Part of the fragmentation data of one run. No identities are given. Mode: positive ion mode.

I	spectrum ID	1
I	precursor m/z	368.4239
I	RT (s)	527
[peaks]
- (101.0573,11)
- (109.1024,11)
- (111.1151,8)
- (113.0258,11)
- (127.0762,10)
- (133.1019,8)
- (175.0736,11)
- (202.1363,11)
- (212.1457,11)
- (228.2240,10)
- (254.1487,10)
- (276.1572,9)
- (304.8756,14)
- (324.3274,11)
- (326.3035,11)
- (349.2015,11)
- (366.3088,9)
- (368.4224,100)
//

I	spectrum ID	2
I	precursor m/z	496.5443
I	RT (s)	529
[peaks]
- (170.0451,12)
- (241.2704,14)
- (247.0849,10)
- (254.2844,11)
- (258.2856,13)
- (266.1262,10)
- (268.2946,18)
- (270.2812,12)
- (282.3194,11)
- (283.3223,12)
- (352.3072,10)
- (415.3052,13)
- (433.3947,11)
- (443.3999,11)
- (478.4428,11)
- (478.5395,17)
- (494.5653,100)
- (496.5409,61)
//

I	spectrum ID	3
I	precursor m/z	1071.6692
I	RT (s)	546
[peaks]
- (184.0730,20)
- (204.0846,13)
- (359.0942,14)
- (362.2614,12)
- (451.3675,100)
- (451.4439,13)
- (452.3809,17)
- (452.4249,12)
- (453.3616,18)
- (521.4962,12)
- (643.2861,28)
- (644.2809,13)
- (644.3946,12)
- (645.3708,13)
- (646.2781,14)
- (758.5801,12)
- (782.5452,12)
- (853.6919,12)
//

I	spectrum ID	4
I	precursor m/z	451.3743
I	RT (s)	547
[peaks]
- (130.0623,34)
- (184.0705,36)
- (184.0948,47)
- (200.2554,36)
- (205.2025,33)
- (212.2338,75)
- (226.2487,100)
- (230.2431,42)
- (242.2841,46)
- (254.3099,33)
- (258.2758,39)
- (282.3214,58)
- (286.3157,71)
- (291.7406,34)
- (369.9639,51)
- (401.3381,37)
- (436.4810,97)
- (451.3682,100)
//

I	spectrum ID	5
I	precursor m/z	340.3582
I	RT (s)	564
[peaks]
- (137.1298,8)
- (145.8896,6)
- (161.1272,7)
- (164.9240,7)
- (175.1035,8)
- (184.0773,9)
- (198.1947,6)
- (198.9341,5)
- (201.0650,6)
- (240.1486,7)
- (240.2410,7)
- (266.9676,6)
- (268.2976,8)
- (298.3037,5)
- (338.2767,5)
- (338.3484,16)
- (340.3585,100)
//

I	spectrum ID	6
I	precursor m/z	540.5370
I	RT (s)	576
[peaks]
- (109.0987,21)
- (132.1065,14)
- (142.1609,16)
- (189.8005,15)
- (254.2824,21)
- (255.3014,13)
- (283.2629,24)
- (286.3095,20)
- (287.3149,20)
- (317.1845,14)
- (366.4053,13)
- (382.4069,15)
- (409.4569,13)
- (492.5491,29)
- (520.5866,13)
- (537.5751,14)
- (537.6376,13)
- (538.5958,100)
//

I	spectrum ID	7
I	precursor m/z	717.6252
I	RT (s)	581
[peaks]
- (105.9639,5)
- (121.1081,8)
- (133.1103,5)
- (184.0814,100)
- (185.0880,8)
- (237.0968,5)
- (306.2830,5)
- (313.2943,5)
- (339.2944,7)
- (378.2864,5)
- (522.6048,6)
- (522.6304,7)
- (575.5318,17)
- (576.5253,11)
- (577.5524,11)
- (579.5491,6)
- (579.5740,6)
- (715.6311,5)
//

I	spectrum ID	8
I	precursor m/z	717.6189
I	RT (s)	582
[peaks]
- (117.0975,7)
- (124.0882,5)
- (184.0827,100)
- (184.1307,5)
- (185.0861,10)
- (235.1811,8)
- (321.2503,5)
- (329.3167,5)
- (340.3155,7)
- (439.3935,5)
- (502.5034,5)
- (522.6025,6)
- (551.5223,5)
- (563.1094,5)
- (575.5338,25)
- (576.5264,23)
- (577.5380,7)
- (577.5800,5)
//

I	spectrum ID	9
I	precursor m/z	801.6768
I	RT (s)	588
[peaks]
- (155.0147,4)
- (180.9890,5)
- (184.0739,100)
- (185.0779,9)
- (239.2716,5)
- (252.2761,4)
- (264.2694,14)
- (265.1261,4)
- (321.2317,4)
- (455.5117,6)
- (482.5283,6)
- (522.5947,26)
- (523.5998,11)
- (524.6086,5)
- (602.5968,9)
- (603.5855,6)
- (620.6126,5)
- (739.5739,4)
//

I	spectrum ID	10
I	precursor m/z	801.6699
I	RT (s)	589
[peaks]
- (177.1133,8)
- (184.0725,100)
- (185.0809,8)
- (241.1874,8)
- (264.2686,18)
- (265.2713,9)
- (282.2784,9)
- (321.2081,12)
- (321.2354,8)
- (321.3221,8)
- (480.5116,11)
- (522.5980,38)
- (523.6078,9)
- (602.5863,14)
- (603.6056,9)
- (620.5980,17)
- (661.6143,10)
- (782.6366,8)
//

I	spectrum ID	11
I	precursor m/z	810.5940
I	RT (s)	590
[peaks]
- (132.9255,5)
- (183.9686,6)
- (184.0724,100)
- (184.1169,6)
- (185.0782,10)
- (264.2775,5)
- (271.1561,5)
- (331.1526,5)
- (413.2695,7)
- (510.5570,8)
- (522.6116,6)
- (523.6050,8)
- (626.5246,6)
- (673.6105,5)
- (711.6287,5)
- (749.6535,5)
- (808.5886,7)
- (810.5889,10)
//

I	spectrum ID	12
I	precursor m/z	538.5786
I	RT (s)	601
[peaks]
- (254.2863,7)
- (258.2778,9)
- (268.3006,6)
- (282.2757,12)
- (282.3142,19)
- (283.3199,9)
- (284.2961,8)
- (286.3032,11)
- (296.3254,7)
- (368.3926,9)
- (480.5110,8)
- (492.5490,15)
- (509.8521,6)
- (520.5811,11)
- (535.1034,5)
- (535.4224,7)
- (536.4373,7)
- (536.5798,100)
//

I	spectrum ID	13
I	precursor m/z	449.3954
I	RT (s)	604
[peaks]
- (121.0984,79)
- (135.1140,64)
- (149.0245,79)
- (155.1452,87)
- (166.0921,70)
- (184.0685,78)
- (187.0367,89)
- (198.8605,64)
- (224.2510,65)
- (227.1867,64)
- (256.3055,73)
- (268.1143,75)
- (315.1868,66)
- (338.1549,62)
- (403.3158,73)
- (424.3319,69)
- (433.3614,69)
- (447.2787,100)
//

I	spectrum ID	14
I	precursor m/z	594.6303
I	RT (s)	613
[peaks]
- (111.1179,12)
- (224.1447,11)
- (254.2421,13)
- (264.2705,100)
- (265.2741,28)
- (266.2719,18)
- (281.2929,13)
- (282.2779,40)
- (283.8588,13)
- (286.3060,12)
- (291.0065,16)
- (310.3048,15)
- (311.2955,29)
- (317.0435,13)
- (337.3384,12)
- (577.5647,14)
- (592.4880,12)
- (592.5608,15)
//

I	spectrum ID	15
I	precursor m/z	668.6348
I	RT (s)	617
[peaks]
- (122.0675,20)
- (135.0778,23)
- (165.1626,20)
- (188.1140,18)
- (209.2424,19)
- (221.1963,19)
- (272.3154,17)
- (279.2409,17)
- (282.2894,30)
- (286.3192,30)
- (311.3093,23)
- (385.3682,23)
- (397.4453,20)
- (499.2530,19)
- (536.6062,76)
- (537.6079,50)
- (664.5984,20)
- (668.6313,100)
//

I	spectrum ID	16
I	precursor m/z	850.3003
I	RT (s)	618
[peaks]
- (223.0755,31)
- (281.0681,15)
- (297.1013,22)
- (299.0793,22)
- (301.0680,17)
- (355.0920,100)
- (356.0913,28)
- (357.0851,17)
- (371.1217,59)
- (372.1267,19)
- (373.1196,17)
- (429.1069,18)
- (430.1028,14)
- (431.1172,13)
- (445.1439,29)
- (446.1509,15)
- (522.6214,40)
- (846.7951,14)
//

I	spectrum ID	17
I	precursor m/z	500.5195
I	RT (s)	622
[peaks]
- (97.0635,11)
- (121.0636,13)
- (148.0823,15)
- (158.9642,12)
- (161.1344,12)
- (205.1979,18)
- (220.0828,12)
- (242.2412,12)
- (247.1640,13)
- (270.3195,14)
- (389.1688,11)
- (409.3722,14)
- (441.4311,10)
- (461.3848,11)
- (497.4549,10)
- (497.5426,10)
- (498.5432,11)
- (500.5208,100)
//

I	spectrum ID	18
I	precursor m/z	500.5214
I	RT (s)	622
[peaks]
- (107.0839,7)
- (148.0294,8)
- (173.1808,10)
- (177.0951,7)
- (193.0183,7)
- (223.1370,12)
- (239.0809,10)
- (241.2712,7)
- (255.2891,7)
- (287.3188,7)
- (349.1627,7)
- (352.2636,8)
- (457.3598,13)
- (461.3389,8)
- (464.4352,9)
- (497.5320,8)
- (498.4980,11)
- (500.5186,100)
//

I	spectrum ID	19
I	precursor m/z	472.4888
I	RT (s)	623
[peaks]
- (88.0795,13)
- (98.9845,13)
- (125.1394,12)
- (135.1076,12)
- (139.1460,12)
- (167.1035,12)
- (169.1552,16)
- (244.2569,30)
- (244.2767,13)
- (245.1772,13)
- (245.2638,19)
- (287.2110,13)
- (344.2401,17)
- (429.3766,12)
- (452.3109,12)
- (469.4029,13)
- (470.3861,23)
- (472.4913,100)
//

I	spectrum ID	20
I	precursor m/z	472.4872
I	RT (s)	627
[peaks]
- (97.0987,16)
- (109.0757,12)
- (111.1155,11)
- (120.9958,15)
- (124.0917,10)
- (169.0436,12)
- (177.0788,11)
- (203.1358,10)
- (244.2619,14)
- (245.2824,11)
- (254.2826,12)
- (258.2730,13)
- (286.3081,16)
- (287.1732,10)
- (453.3375,12)
- (469.4379,10)
- (469.5506,17)
- (472.4846,100)
//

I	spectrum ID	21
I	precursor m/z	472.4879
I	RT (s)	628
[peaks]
- (109.1069,15)
- (151.0823,11)
- (166.1026,12)
- (181.2079,14)
- (242.2510,11)
- (255.1583,13)
- (267.9586,12)
- (277.9680,12)
- (287.1653,13)
- (288.1764,21)
- (297.1670,14)
- (307.9980,13)
- (329.1944,13)
- (444.2924,13)
- (451.5028,13)
- (469.5135,14)
- (470.5648,11)
- (472.4896,100)
//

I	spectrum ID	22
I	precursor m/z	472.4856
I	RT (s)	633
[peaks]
- (155.0813,15)
- (181.0901,11)
- (226.2502,13)
- (267.1002,12)
- (272.2675,11)
- (287.1918,15)
- (288.1712,12)
- (301.1467,11)
- (357.1558,12)
- (357.2459,12)
- (391.3718,12)
- (412.9877,11)
- (429.3245,11)
- (469.5438,14)
- (470.3817,11)
- (470.4895,11)
- (470.5542,24)
- (472.4828,100)
//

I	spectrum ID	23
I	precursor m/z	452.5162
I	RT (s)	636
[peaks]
- (95.0840,21)
- (101.0656,14)
- (109.1014,21)
- (125.1391,9)
- (151.1531,9)
- (202.2246,11)
- (228.2638,8)
- (230.2713,11)
- (245.2669,8)
- (254.2890,8)
- (256.2653,8)
- (295.3110,9)
- (322.2386,8)
- (347.3664,9)
- (396.7459,9)
- (411.4419,9)
- (419.2970,9)
- (452.5172,100)
//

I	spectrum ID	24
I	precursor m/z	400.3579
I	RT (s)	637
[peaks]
- (89.0671,7)
- (95.0898,6)
- (110.1037,6)
- (123.1216,7)
- (143.0105,7)
- (147.0006,6)
- (247.2570,8)
- (277.2592,6)
- (281.1419,6)
- (296.3025,6)
- (297.2305,6)
- (311.1174,7)
- (321.2685,6)
- (345.2025,6)
- (352.7329,8)
- (360.1861,7)
- (387.2770,7)
- (400.3580,100)
//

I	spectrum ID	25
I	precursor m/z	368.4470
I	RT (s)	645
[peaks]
- (102.0674,16)
- (105.0858,21)
- (109.1159,16)
- (111.0932,14)
- (123.1653,20)
- (127.1461,13)
- (148.1469,12)
- (149.1551,16)
- (159.1549,15)
- (186.2186,16)
- (199.0858,13)
- (204.2064,12)
- (223.1302,14)
- (236.0297,15)
- (324.3851,14)
- (327.2727,16)
- (350.4181,25)
- (368.4504,100)
//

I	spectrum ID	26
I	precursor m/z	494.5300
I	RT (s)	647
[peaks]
- (97.1123,5)
- (112.0876,5)
- (113.1317,5)
- (121.8498,5)
- (130.0945,5)
- (134.0900,5)
- (208.1408,5)
- (244.2566,7)
- (252.2702,7)
- (254.2789,6)
- (272.2917,6)
- (282.3178,9)
- (446.3258,5)
- (478.3814,5)
- (479.5386,6)
- (492.3036,8)
- (492.5531,14)
- (494.5329,100)
//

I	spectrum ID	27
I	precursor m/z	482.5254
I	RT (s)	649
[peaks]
- (161.0168,7)
- (235.2243,8)
- (242.2821,7)
- (254.2811,30)
- (256.2622,7)
- (258.2743,8)
- (263.0813,7)
- (286.3103,12)
- (287.1604,6)
- (302.1864,7)
- (366.4532,7)
- (439.3745,8)
- (464.5119,26)
- (465.5173,8)
- (480.3406,6)
- (480.5145,42)
- (480.5408,34)
- (482.5243,100)
//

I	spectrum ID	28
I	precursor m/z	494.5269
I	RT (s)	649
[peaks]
- (123.0410,3)
- (124.0861,4)
- (137.1352,3)
- (147.1366,4)
- (160.0849,4)
- (242.2513,4)
- (244.2556,4)
- (251.1457,4)
- (254.2748,4)
- (268.2997,4)
- (272.2945,5)
- (273.3009,4)
- (281.3293,4)
- (284.2887,4)
- (439.6537,5)
- (492.4147,4)
- (492.5438,4)
- (494.5264,100)
//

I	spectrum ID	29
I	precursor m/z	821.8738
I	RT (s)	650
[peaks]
- (177.1142,11)
- (184.0696,24)
- (223.2472,12)
- (258.3058,10)
- (264.2669,10)
- (288.1887,20)
- (385.2768,10)
- (466.5262,11)
- (510.5725,14)
- (517.4286,11)
- (522.6067,10)
- (525.4718,10)
- (536.5723,100)
- (536.6608,12)
- (536.9341,11)
- (537.5720,46)
- (591.4703,11)
- (819.6157,16)
//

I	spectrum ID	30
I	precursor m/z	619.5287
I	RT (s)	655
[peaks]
- (124.0874,33)
- (179.1753,14)
- (223.7583,15)
- (239.0997,15)
- (264.2634,25)
- (280.2535,15)
- (308.2942,48)
- (310.3117,14)
- (338.2516,15)
- (355.0807,16)
- (419.9949,14)
- (557.4539,20)
- (557.5132,18)
- (558.4467,19)
- (559.4749,30)
- (617.4805,28)
- (617.5787,24)
- (619.5258,100)
//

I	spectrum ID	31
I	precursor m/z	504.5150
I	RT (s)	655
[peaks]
- (123.0977,10)
- (132.1048,15)
- (134.0701,11)
- (139.0384,14)
- (256.2622,10)
- (294.3189,11)
- (308.1141,12)
- (322.3430,12)
- (324.3625,10)
- (344.2147,11)
- (358.3940,13)
- (439.3469,10)
- (445.3965,10)
- (460.3291,10)
- (485.3481,10)
- (501.5262,27)
- (502.5254,17)
- (504.5137,100)
//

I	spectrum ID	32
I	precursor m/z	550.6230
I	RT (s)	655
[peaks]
- (123.0404,16)
- (193.0158,16)
- (195.1203,21)
- (254.2878,38)
- (268.2977,17)
- (272.2980,16)
- (282.3155,74)
- (296.3283,28)
- (311.2908,18)
- (340.3643,16)
- (360.3723,21)
- (492.5537,68)
- (493.5598,18)
- (510.5591,18)
- (534.5549,16)
- (536.5603,19)
- (548.6014,22)
- (550.6271,100)
//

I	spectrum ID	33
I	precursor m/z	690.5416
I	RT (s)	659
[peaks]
- (96.9201,12)
- (109.0960,12)
- (124.0889,12)
- (205.1029,12)
- (221.1357,12)
- (228.1296,14)
- (407.3617,12)
- (424.4521,17)
- (466.5264,18)
- (468.5447,12)
- (493.4174,12)
- (507.6119,14)
- (549.4988,13)
- (619.5283,29)
- (620.5309,24)
- (621.5273,15)
- (687.5471,14)
- (690.5370,100)
//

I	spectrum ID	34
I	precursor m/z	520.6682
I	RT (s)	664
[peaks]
- (69.0588,58)
- (97.1324,64)
- (121.1378,82)
- (124.1364,69)
- (125.8322,100)
- (144.1168,100)
- (167.1106,67)
- (191.2388,75)
- (217.7995,69)
- (223.9866,88)
- (455.5490,79)
- (464.6637,75)
- (479.5687,73)
- (491.6822,90)
- (506.6773,64)
- (517.5828,69)
- (518.7112,84)
- (519.0221,97)
//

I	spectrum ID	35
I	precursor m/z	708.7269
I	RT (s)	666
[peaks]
- (68.8821,12)
- (331.3614,10)
- (495.4188,19)
- (551.4961,49)
- (552.5040,23)
- (553.4938,10)
- (607.5784,65)
- (608.5837,28)
- (609.5905,13)
- (661.9019,10)
- (663.6578,100)
- (663.7519,12)
- (664.6580,30)
- (665.6689,11)
- (687.7092,10)
- (704.8171,13)
- (705.7693,13)
- (706.8124,12)
//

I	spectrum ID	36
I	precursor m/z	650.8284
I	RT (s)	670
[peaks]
- (96.1102,41)
- (162.1457,38)
- (192.0326,41)
- (265.7545,36)
- (292.3481,36)
- (333.3732,35)
- (520.7393,79)
- (522.7025,53)
- (614.7977,53)
- (616.7630,42)
- (632.8100,53)
- (633.8209,53)
- (634.8250,55)
- (647.7092,100)
- (647.8179,95)
- (648.7558,55)
- (648.7756,36)
- (648.8946,45)
//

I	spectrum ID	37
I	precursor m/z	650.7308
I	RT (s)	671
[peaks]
- (163.1759,6)
- (252.3006,23)
- (253.3061,9)
- (262.2906,6)
- (264.3039,100)
- (265.3064,27)
- (266.3077,7)
- (282.3185,43)
- (282.3493,25)
- (283.3210,11)
- (292.3352,10)
- (368.4413,9)
- (588.5749,8)
- (632.7205,10)
- (634.7277,6)
- (647.6072,7)
- (647.7130,7)
- (648.7114,9)
//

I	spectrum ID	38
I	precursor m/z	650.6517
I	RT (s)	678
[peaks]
- (121.1036,4)
- (135.1180,4)
- (211.2079,9)
- (247.2400,4)
- (252.2694,22)
- (264.2719,100)
- (264.3114,4)
- (265.2750,27)
- (282.2816,33)
- (282.3184,16)
- (283.2819,14)
- (292.3044,6)
- (310.3121,5)
- (368.3879,6)
- (369.3905,4)
- (520.5875,5)
- (614.6227,4)
- (632.6385,8)
//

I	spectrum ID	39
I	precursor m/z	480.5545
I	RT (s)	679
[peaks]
- (125.0756,1)
- (194.1062,1)
- (216.1974,1)
- (226.2493,2)
- (228.2717,2)
- (240.2656,1)
- (254.2841,5)
- (256.2690,1)
- (256.3010,2)
- (287.3136,1)
- (308.1782,1)
- (347.3025,1)
- (406.3284,2)
- (436.4772,2)
- (441.7018,1)
- (464.5267,1)
- (469.9284,1)
- (480.5538,100)
//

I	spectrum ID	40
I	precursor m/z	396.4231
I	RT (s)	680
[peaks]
- (125.1312,21)
- (130.1252,18)
- (131.0816,12)
- (140.1474,13)
- (175.1545,15)
- (207.9392,13)
- (239.0484,14)
- (261.1902,15)
- (284.2987,32)
- (309.3308,12)
- (314.3504,13)
- (329.2401,11)
- (350.2111,13)
- (357.3159,12)
- (378.4147,12)
- (394.2033,11)
- (394.3483,24)
- (396.4229,100)
//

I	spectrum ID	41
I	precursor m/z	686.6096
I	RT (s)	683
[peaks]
- (124.0903,14)
- (125.0750,13)
- (151.1584,11)
- (162.0977,12)
- (164.0166,14)
- (165.1676,13)
- (166.0971,36)
- (192.1330,10)
- (233.1738,12)
- (373.2738,11)
- (375.2196,13)
- (376.6688,11)
- (521.0405,11)
- (627.9567,10)
- (681.6383,11)
- (683.4663,11)
- (684.6394,11)
- (686.6130,100)
//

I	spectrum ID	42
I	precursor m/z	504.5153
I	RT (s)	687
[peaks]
- (109.0987,7)
- (110.0851,7)
- (124.0875,7)
- (147.1165,7)
- (150.0994,7)
- (191.1091,9)
- (242.1487,12)
- (251.2524,7)
- (256.2728,14)
- (259.1015,9)
- (289.1780,8)
- (322.1032,7)
- (410.7654,8)
- (487.5391,10)
- (489.5029,9)
- (495.1307,9)
- (502.4824,9)
- (504.5130,100)
//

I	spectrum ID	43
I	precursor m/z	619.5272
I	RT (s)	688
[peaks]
- (97.0773,18)
- (124.0890,40)
- (248.2178,21)
- (263.3325,17)
- (268.3045,30)
- (305.2277,17)
- (380.3109,26)
- (520.6013,19)
- (522.5693,30)
- (558.5386,18)
- (559.5184,20)
- (560.5060,25)
- (562.5165,26)
- (571.5178,22)
- (617.5016,30)
- (617.5703,29)
- (617.5922,18)
- (619.5243,100)
//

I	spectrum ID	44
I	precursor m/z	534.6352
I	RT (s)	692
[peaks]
- (114.1522,23)
- (124.1130,19)
- (149.1586,23)
- (165.1479,21)
- (256.3162,22)
- (264.3255,100)
- (280.3194,21)
- (296.3563,23)
- (324.3556,21)
- (414.8760,19)
- (451.9669,19)
- (474.5476,18)
- (500.2921,21)
- (504.6816,23)
- (520.6950,28)
- (531.6804,30)
- (532.5750,29)
- (532.6619,61)
//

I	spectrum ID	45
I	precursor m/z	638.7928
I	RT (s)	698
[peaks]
- (109.1319,38)
- (109.1485,35)
- (123.1524,35)
- (133.1221,32)
- (137.1711,41)
- (161.9715,37)
- (179.2313,33)
- (236.2921,36)
- (339.3876,61)
- (362.4132,49)
- (470.5724,38)
- (482.6715,72)
- (483.6691,100)
- (520.7197,37)
- (522.7206,42)
- (574.6699,38)
- (590.7394,42)
- (602.7630,51)
//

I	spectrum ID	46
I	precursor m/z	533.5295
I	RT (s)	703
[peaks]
- (112.1332,60)
- (123.1435,59)
- (124.0784,71)
- (124.1014,70)
- (163.1191,60)
- (231.1557,53)
- (268.3059,59)
- (282.3432,54)
- (284.3332,57)
- (308.3524,54)
- (412.4451,61)
- (425.6740,55)
- (508.4260,59)
- (518.6224,56)
- (520.6564,68)
- (530.6253,100)
- (531.6233,56)
- (531.6509,83)
//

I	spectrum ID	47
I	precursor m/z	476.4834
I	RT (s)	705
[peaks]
- (107.0489,31)
- (137.1321,15)
- (149.0517,13)
- (166.0952,12)
- (172.1725,13)
- (178.9835,12)
- (184.1285,17)
- (195.1700,15)
- (256.3000,12)
- (259.0760,15)
- (275.0895,13)
- (310.3087,16)
- (311.2899,14)
- (431.7464,12)
- (433.2139,14)
- (458.4655,12)
- (474.3578,14)
- (476.4836,100)
//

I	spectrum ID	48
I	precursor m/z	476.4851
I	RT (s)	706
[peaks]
- (67.0343,17)
- (90.0020,14)
- (107.0487,22)
- (124.0879,17)
- (137.0669,16)
- (149.0581,12)
- (149.0931,17)
- (179.1962,15)
- (193.1203,13)
- (205.1099,13)
- (225.1068,15)
- (232.1638,14)
- (256.2949,15)
- (277.1008,13)
- (352.3826,16)
- (391.0617,12)
- (474.4349,13)
- (476.4814,100)
//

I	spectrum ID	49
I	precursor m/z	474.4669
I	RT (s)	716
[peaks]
- (107.0740,66)
- (142.8664,85)
- (166.0779,74)
- (203.0634,63)
- (219.0855,82)
- (251.1401,60)
- (291.2348,62)
- (294.2140,59)
- (306.1710,53)
- (361.3123,100)
- (399.2784,58)
- (405.7990,53)
- (415.0326,90)
- (429.3311,67)
- (429.3806,60)
- (453.5096,60)
- (464.7196,64)
- (471.5060,55)
//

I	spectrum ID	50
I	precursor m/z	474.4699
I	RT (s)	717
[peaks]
- (150.0762,78)
- (150.1003,67)
- (151.1471,81)
- (243.1134,74)
- (279.0652,69)
- (295.2079,78)
- (301.1459,100)
- (331.1803,92)
- (336.6979,71)
- (338.2681,69)
- (343.2327,77)
- (373.1878,69)
- (428.2294,65)
- (432.4643,76)
- (468.9041,94)
- (471.1407,74)
- (472.4058,82)
- (472.4933,91)
//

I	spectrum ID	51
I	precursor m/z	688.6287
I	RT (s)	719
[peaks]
- (168.1085,11)
- (181.0278,10)
- (191.0970,10)
- (199.0199,9)
- (207.1208,9)
- (215.0916,9)
- (239.2027,9)
- (480.5766,10)
- (494.5641,26)
- (510.5528,10)
- (510.5916,10)
- (510.6740,11)
- (540.6081,9)
- (549.4821,14)
- (628.5292,9)
- (673.2824,11)
- (686.6537,29)
- (688.6302,100)
//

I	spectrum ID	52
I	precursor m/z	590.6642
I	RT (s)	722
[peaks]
- (109.1243,4)
- (133.1076,4)
- (135.0272,5)
- (154.1591,4)
- (161.1173,4)
- (177.0754,4)
- (265.2487,4)
- (307.3612,29)
- (308.3445,100)
- (309.3501,16)
- (322.3613,4)
- (325.3729,44)
- (414.2909,4)
- (492.2938,4)
- (587.6148,5)
- (588.5485,7)
- (588.6603,10)
- (590.6570,17)
//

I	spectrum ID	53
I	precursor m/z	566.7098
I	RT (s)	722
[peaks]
- (131.1038,11)
- (166.1522,10)
- (179.1714,13)
- (235.0141,10)
- (264.3128,10)
- (281.1636,10)
- (283.3075,19)
- (300.3285,15)
- (304.3460,10)
- (311.3434,100)
- (365.2035,11)
- (380.3248,10)
- (442.4587,10)
- (510.6921,10)
- (520.6696,17)
- (522.6516,11)
- (564.6920,26)
- (565.1678,12)
//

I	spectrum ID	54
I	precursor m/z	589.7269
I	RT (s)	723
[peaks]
- (107.1166,4)
- (151.1986,4)
- (247.2985,6)
- (253.1381,5)
- (267.1622,4)
- (307.3239,4)
- (308.3792,100)
- (309.2472,7)
- (309.3787,26)
- (310.3837,8)
- (320.2439,6)
- (344.3171,4)
- (546.7140,4)
- (574.7884,5)
- (586.1014,5)
- (586.5443,5)
- (586.8284,5)
- (587.6628,8)
//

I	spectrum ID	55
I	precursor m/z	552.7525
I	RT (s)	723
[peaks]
- (98.0872,26)
- (130.1342,23)
- (181.1816,26)
- (216.1281,20)
- (233.2965,21)
- (273.2305,22)
- (297.2624,21)
- (492.6872,38)
- (493.6895,22)
- (494.7025,73)
- (495.7023,33)
- (510.6752,24)
- (532.7843,20)
- (534.7137,31)
- (550.6447,41)
- (550.7214,26)
- (550.7632,29)
- (552.7560,100)
//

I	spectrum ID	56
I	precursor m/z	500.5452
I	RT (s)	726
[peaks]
- (139.0499,18)
- (170.2072,16)
- (237.1543,17)
- (243.3007,28)
- (246.2833,20)
- (252.2840,20)
- (275.3177,18)
- (286.3131,19)
- (331.2561,14)
- (378.2361,23)
- (404.3296,15)
- (429.3965,15)
- (445.4182,14)
- (470.8549,16)
- (495.8949,22)
- (497.6015,100)
- (498.6059,37)
- (500.5452,92)
//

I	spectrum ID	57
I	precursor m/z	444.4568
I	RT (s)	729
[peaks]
- (123.1130,9)
- (124.0876,10)
- (158.9671,11)
- (162.0444,9)
- (166.1003,10)
- (173.1102,12)
- (177.0104,8)
- (193.0183,9)
- (194.0913,9)
- (225.0533,11)
- (227.1395,11)
- (275.2346,11)
- (361.1835,13)
- (376.3290,10)
- (397.3171,9)
- (399.2371,10)
- (421.6661,9)
- (444.4579,100)
//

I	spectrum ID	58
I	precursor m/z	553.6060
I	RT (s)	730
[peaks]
- (226.2448,22)
- (254.2808,52)
- (265.2844,14)
- (268.2954,34)
- (282.3150,100)
- (283.3157,24)
- (296.3296,41)
- (366.3979,19)
- (492.5524,33)
- (493.5441,30)
- (493.6559,15)
- (494.5596,35)
- (521.5957,24)
- (534.5498,15)
- (535.5570,18)
- (536.5360,24)
- (550.6229,19)
- (553.6100,30)
//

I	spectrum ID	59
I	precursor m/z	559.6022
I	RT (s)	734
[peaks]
- (100.1105,10)
- (109.0907,9)
- (121.0059,9)
- (166.1290,12)
- (183.2381,9)
- (203.1817,13)
- (276.2376,9)
- (281.3425,11)
- (282.3207,13)
- (286.0099,8)
- (308.3434,21)
- (447.2158,9)
- (500.5789,11)
- (520.5985,19)
- (556.6782,10)
- (556.7802,11)
- (557.6837,16)
- (559.6065,100)
//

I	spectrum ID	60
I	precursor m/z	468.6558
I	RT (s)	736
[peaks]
- (111.1156,8)
- (124.1249,10)
- (138.1437,10)
- (151.1548,11)
- (166.1477,10)
- (168.9888,9)
- (193.0680,11)
- (203.1690,10)
- (278.0687,10)
- (297.1937,8)
- (299.1126,8)
- (331.2015,8)
- (353.2730,9)
- (389.4513,10)
- (391.1991,9)
- (463.4826,9)
- (466.6704,57)
- (468.6571,100)
//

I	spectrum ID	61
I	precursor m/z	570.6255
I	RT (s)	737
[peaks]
- (109.1282,9)
- (139.1345,9)
- (163.1413,7)
- (235.1645,7)
- (247.2318,7)
- (264.3012,16)
- (265.3050,15)
- (284.3077,8)
- (286.3545,7)
- (311.2552,7)
- (311.3377,100)
- (312.3444,16)
- (375.3127,8)
- (435.3816,7)
- (510.6206,7)
- (521.6602,10)
- (525.6086,7)
- (568.9567,7)
//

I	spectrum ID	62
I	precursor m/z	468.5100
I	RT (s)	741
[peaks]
- (109.0956,14)
- (133.0807,14)
- (226.2549,26)
- (234.2257,12)
- (240.2691,16)
- (242.2465,14)
- (254.2817,25)
- (259.0927,12)
- (272.2883,24)
- (280.2871,14)
- (310.3477,12)
- (327.2399,16)
- (338.2185,12)
- (357.2017,14)
- (451.4940,16)
- (466.0725,12)
- (466.4982,55)
- (468.5063,100)
//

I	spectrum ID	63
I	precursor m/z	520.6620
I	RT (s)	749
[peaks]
- (116.1232,20)
- (121.1309,24)
- (140.1168,16)
- (149.0920,17)
- (180.1356,18)
- (256.3030,16)
- (264.3024,26)
- (277.1807,16)
- (286.3535,24)
- (293.0325,17)
- (299.3583,16)
- (329.2573,16)
- (343.3797,17)
- (347.3511,17)
- (414.9096,17)
- (435.3158,20)
- (518.6045,24)
- (520.6625,100)
//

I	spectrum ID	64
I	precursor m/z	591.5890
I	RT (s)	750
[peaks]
- (153.1583,16)
- (268.3100,18)
- (282.3220,27)
- (285.3571,23)
- (295.9046,20)
- (297.3083,18)
- (306.3251,24)
- (307.3212,17)
- (307.3539,22)
- (308.3401,76)
- (309.3511,25)
- (310.3459,17)
- (311.3525,20)
- (316.3498,18)
- (324.3839,16)
- (325.3749,44)
- (588.6311,18)
- (591.5891,100)
//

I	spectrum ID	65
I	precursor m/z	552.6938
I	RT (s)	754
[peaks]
- (124.9566,26)
- (175.1177,24)
- (193.0456,20)
- (284.3386,21)
- (338.3880,23)
- (375.7632,21)
- (403.4294,24)
- (415.0107,30)
- (415.4239,20)
- (420.4306,26)
- (464.6745,21)
- (488.9024,21)
- (491.6006,23)
- (508.6157,75)
- (534.6973,21)
- (550.6772,100)
- (550.7115,27)
- (552.6890,86)
//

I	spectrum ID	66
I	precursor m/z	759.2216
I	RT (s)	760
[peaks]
- (147.0682,30)
- (167.0551,24)
- (184.0736,24)
- (225.0509,22)
- (239.0965,24)
- (240.0952,19)
- (281.0485,35)
- (299.0615,100)
- (300.0645,32)
- (355.0708,29)
- (356.0726,44)
- (359.0274,43)
- (361.0179,20)
- (415.0391,28)
- (429.0892,38)
- (431.0883,23)
- (505.1092,28)
- (757.6429,41)
//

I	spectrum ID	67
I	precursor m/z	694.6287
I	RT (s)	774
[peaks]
- (187.1060,18)
- (188.1216,18)
- (219.2125,18)
- (253.1352,16)
- (255.0648,16)
- (258.1375,17)
- (283.2742,17)
- (286.3112,19)
- (309.2738,17)
- (399.4447,15)
- (419.3359,15)
- (463.4468,16)
- (508.5305,16)
- (509.5931,16)
- (510.5526,23)
- (538.5834,18)
- (592.4835,16)
- (694.6207,100)
//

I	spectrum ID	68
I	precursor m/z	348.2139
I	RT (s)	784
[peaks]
- (103.9165,21)
- (121.1001,16)
- (124.0911,19)
- (134.0596,17)
- (147.8905,20)
- (148.0848,100)
- (149.0699,17)
- (160.0001,16)
- (189.1033,26)
- (191.1188,17)
- (206.1372,29)
- (207.1251,18)
- (221.0410,17)
- (230.1386,78)
- (231.0973,16)
- (231.1391,33)
- (234.1199,16)
- (248.1526,16)
//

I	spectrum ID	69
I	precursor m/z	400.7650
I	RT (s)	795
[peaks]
- (99.0515,8)
- (113.0642,8)
- (184.0730,100)
- (185.0726,10)
- (195.0473,8)
- (201.0503,10)
- (232.0937,8)
- (264.2673,14)
- (265.2676,12)
- (266.1101,9)
- (266.2463,8)
- (293.1522,16)
- (294.1498,9)
- (295.1493,8)
- (301.6711,12)
- (309.1581,9)
- (318.1432,9)
- (353.2594,9)
//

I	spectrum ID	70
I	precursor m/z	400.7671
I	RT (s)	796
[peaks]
- (182.0251,16)
- (184.0745,100)
- (199.0531,15)
- (238.0000,14)
- (258.0452,16)
- (264.1201,14)
- (264.2711,45)
- (293.1528,33)
- (295.1625,21)
- (300.1543,19)
- (301.1503,20)
- (302.1633,17)
- (308.1483,14)
- (331.2080,23)
- (337.2077,16)
- (339.2184,14)
- (371.2689,47)
- (371.7733,23)
//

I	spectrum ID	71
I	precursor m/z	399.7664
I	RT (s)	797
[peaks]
- (124.9991,21)
- (184.0731,100)
- (207.0615,17)
- (256.0087,49)
- (264.2702,41)
- (286.1435,22)
- (304.1622,17)
- (347.1906,19)
- (357.2318,18)
- (362.2581,35)
- (370.7495,22)
- (371.2747,32)
- (371.7693,51)
- (378.2395,19)
- (379.2545,20)
- (380.2599,18)
- (387.7611,22)
- (388.2502,23)
//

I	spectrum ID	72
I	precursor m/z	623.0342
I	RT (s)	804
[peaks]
- (184.1309,30)
- (195.9954,35)
- (372.8660,34)
- (392.7889,30)
- (446.8184,36)
- (455.9912,41)
- (477.9812,40)
- (479.0002,31)
- (516.8190,34)
- (524.9077,30)
- (540.0085,100)
- (541.0070,37)
- (546.4977,43)
- (554.1826,30)
- (558.0170,31)
- (590.7755,30)
- (611.6644,30)
- (623.0329,99)
//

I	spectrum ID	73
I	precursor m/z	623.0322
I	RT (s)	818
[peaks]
- (177.1104,16)
- (184.0200,15)
- (263.0964,17)
- (267.9550,16)
- (337.2199,15)
- (359.9821,21)
- (390.8799,16)
- (405.3878,16)
- (422.8576,18)
- (427.4398,18)
- (455.9886,17)
- (506.2757,16)
- (520.9386,16)
- (540.0095,100)
- (558.0182,24)
- (619.6830,17)
- (621.3765,18)
- (623.0296,85)
//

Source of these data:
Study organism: Pseudomonas aeruginosa group
Mass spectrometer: maXis
Health: cystic fibrosis
Material: sputum culture in artificial CF medium
Setting: pH 8
Data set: WinCF pH Experiments
Keywords: cystic fibrosis
Repository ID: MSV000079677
